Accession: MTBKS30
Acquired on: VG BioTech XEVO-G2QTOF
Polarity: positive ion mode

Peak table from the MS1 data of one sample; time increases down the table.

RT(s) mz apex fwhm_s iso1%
293 483.205 4.3e2 2 -
293 808.319 1.1e3 2 -
293 652.215 8.7e2 2 20
293 609.175 6.1e2 1 -
293 1295.412 1.2e3 2 -
293 780.259 9.8e2 2 32
293 836.293 6.9e2 1 -
293 602.249 9.1e2 2 -
293 835.263 7.2e2 1 -
293 632.208 6.7e2 2 -
293 819.292 4.9e2 1 -
293 649.143 4.7e2 1 -
293 511.196 1.3e3 1 21
293 1296.430 6.9e2 2 -
293 301.625 5.8e2 1 -
294 631.211 1.0e3 1 -
294 509.190 5.3e2 1 -
294 780.246 6.4e2 1 -
294 509.180 4.3e2 1 -
294 483.194 4.5e2 2 -
294 186.959 4.4e2 1 -
294 631.203 9.4e2 1 -
294 1274.377 8.7e2 3 -
294 501.216 5.3e2 2 25
294 655.163 4.7e2 1 -
294 169.977 5.0e2 0 -
295 495.169 1.2e3 2 27
295 1105.415 1.2e3 2 -
295 545.207 6.6e2 2 -
295 761.267 5.7e2 1 -
295 483.202 6.2e2 1 37
295 631.215 5.1e2 1 -
295 761.255 5.2e2 2 -
295 137.097 4.8e2 3 -
296 209.155 1.0e3 3 -
296 158.004 6.5e2 7 -
296 498.253 5.4e2 1 -
296 130.009 4.6e2 1 -
296 618.239 1.2e3 3 -
296 133.102 1.1e3 3 -
296 502.262 8.2e2 1 -
296 458.204 4.9e2 2 -
296 457.298 4.5e2 1 -
296 440.203 7.3e2 3 -
296 163.039 5.5e2 3 -
296 519.183 5.0e2 2 -
297 498.256 6.3e2 2 38
297 130.051 5.0e2 1 -
297 528.191 4.3e2 2 -
297 481.216 4.5e2 1 28
297 527.202 7.7e2 1 29
297 110.020 6.9e2 6 -
298 679.253 5.8e2 1 -
298 660.241 5.1e2 2 -
298 211.172 6.8e2 2 -
298 630.192 6.3e2 1 -
298 459.230 5.1e2 1 -
298 649.220 1.4e3 1 -
298 678.244 7.9e2 1 -
298 631.283 5.5e2 1 -
298 457.217 5.1e2 1 -
298 837.285 4.6e2 3 -
298 627.173 8.6e2 0 -
299 609.177 7.1e2 1 -
299 679.263 6.3e2 1 -
299 249.185 1.3e3 2 -
299 622.254 7.0e2 0 -
299 630.205 4.8e2 1 -
299 628.181 8.4e2 1 -
300 211.169 6.8e2 1 -
300 565.179 6.9e2 2 -
300 459.229 5.9e2 1 -
300 763.138 5.1e2 2 -
300 181.122 4.9e2 3 -
300 613.191 4.7e2 1 -
300 211.171 6.8e2 1 -
300 491.181 1.2e3 1 -
300 610.170 7.1e2 3 -
300 630.277 4.9e2 0 -
301 1152.362 9.6e2 1 -
301 666.195 7.2e2 1 -
301 511.180 7.1e2 1 -
301 481.188 9.9e2 1 -
301 215.111 5.2e2 2 -
301 1171.361 1.0e3 1 32
301 628.177 9.7e2 1 -
301 1251.286 4.6e2 1 -
301 191.142 9.4e2 2 -
301 1153.357 9.4e2 1 -
302 1171.380 8.2e2 1 -
302 1153.343 9.5e2 4 -
302 1252.314 6.8e2 2 -
302 589.141 1.0e3 2 -
302 163.040 4.8e2 1 -
302 666.198 8.8e2 1 -
302 471.280 7.5e2 1 -
302 628.187 5.2e2 1 -
302 763.140 6.0e2 1 -
302 667.192 4.4e2 4 -
302 778.243 8.2e2 1 60
302 492.175 8.0e2 2 -
302 1053.376 5.3e2 2 84
302 666.176 5.0e2 1 52
302 1053.398 4.6e2 1 68
302 284.124 4.5e2 1 -
303 1152.318 1.0e3 1 -
303 666.187 1.0e3 4 -
303 273.224 5.4e2 2 -
303 255.212 4.5e2 1 -
303 471.275 1.3e3 2 -
303 335.113 1.1e3 3 -
303 778.253 1.0e3 1 -
303 492.171 7.2e2 1 -
303 586.246 9.5e2 1 -
303 197.132 6.9e2 2 -
303 778.266 6.4e2 1 -
303 628.162 7.8e2 2 -
303 648.172 6.5e2 1 -
303 1071.378 5.2e2 2 -
303 1252.300 4.3e2 2 -
303 249.154 5.1e2 1 -
303 255.209 4.6e2 1 -
303 1251.339 7.3e2 1 -
303 284.131 5.8e2 1 -
303 1072.388 5.0e2 3 -
303 273.218 4.6e2 2 -
304 547.203 1.3e3 3 -
304 586.242 1.1e3 2 29
304 648.163 4.5e2 1 -
304 604.254 4.3e2 2 -
304 459.316 6.1e2 1 -
304 284.126 5.5e2 1 -
304 439.175 4.4e2 1 -
304 435.244 5.6e2 1 -
304 453.261 1.0e3 1 -
304 249.149 9.1e2 3 -
304 1252.323 4.8e2 3 45
304 548.211 4.6e2 2 -
304 777.242 7.2e2 1 -
304 546.198 7.1e2 1 -
304 423.296 4.3e2 1 -
304 727.380 6.0e2 1 -
305 618.272 5.3e2 2 -
305 209.155 4.8e2 1 -
305 479.207 6.6e2 3 -
305 1133.354 7.2e2 0 -
305 335.119 4.5e2 1 -
305 471.274 4.5e2 1 -
305 610.160 6.7e2 1 -
305 630.273 6.1e2 3 -
305 628.167 5.2e2 1 -
305 614.200 1.3e3 1 -
305 498.220 1.3e3 2 25
305 441.300 1.2e3 2 27
305 627.143 4.4e2 1 -
305 649.209 4.4e2 1 -
305 1152.331 9.1e2 1 -
305 577.184 4.3e2 2 -
305 485.254 1.0e3 2 -
305 777.263 6.1e2 3 -
305 515.225 5.8e2 2 -
305 467.246 5.6e2 1 -
305 577.173 5.1e2 3 49
305 542.271 4.6e2 1 -
305 459.303 4.2e2 1 -
305 545.212 1.2e3 1 -
305 615.191 4.4e2 1 -
306 590.141 1.2e3 1 -
306 1249.326 1.0e3 0 -
306 1231.300 9.1e2 2 48
306 610.153 9.0e2 2 -
306 648.290 4.9e2 1 -
306 634.225 1.3e3 1 -
306 529.188 5.6e2 1 -
306 1151.301 4.8e2 1 -
306 546.203 4.5e2 1 -
306 243.102 5.5e2 3 -
306 550.223 4.4e2 1 -
306 1035.360 5.0e2 2 -
306 726.356 4.8e2 1 49
306 1116.303 7.4e2 1 -
306 1121.385 4.5e2 1 -
306 763.125 5.0e2 1 -
306 1151.337 9.3e2 1 -
306 615.199 4.3e2 2 -
306 528.184 8.6e2 1 -
306 1121.374 6.4e2 2 45
306 1135.344 5.6e2 2 -
306 1231.284 5.6e2 2 -
307 643.200 6.2e2 1 -
307 550.207 9.0e2 1 -
307 1019.348 1.2e3 1 -
307 1238.365 7.1e2 1 -
307 1134.322 1.0e3 1 49
307 1259.375 5.0e2 2 -
307 670.214 5.0e2 1 -
307 650.169 1.2e3 1 -
307 635.227 8.6e2 1 -
307 441.302 5.4e2 1 -
307 1258.356 1.3e3 2 -
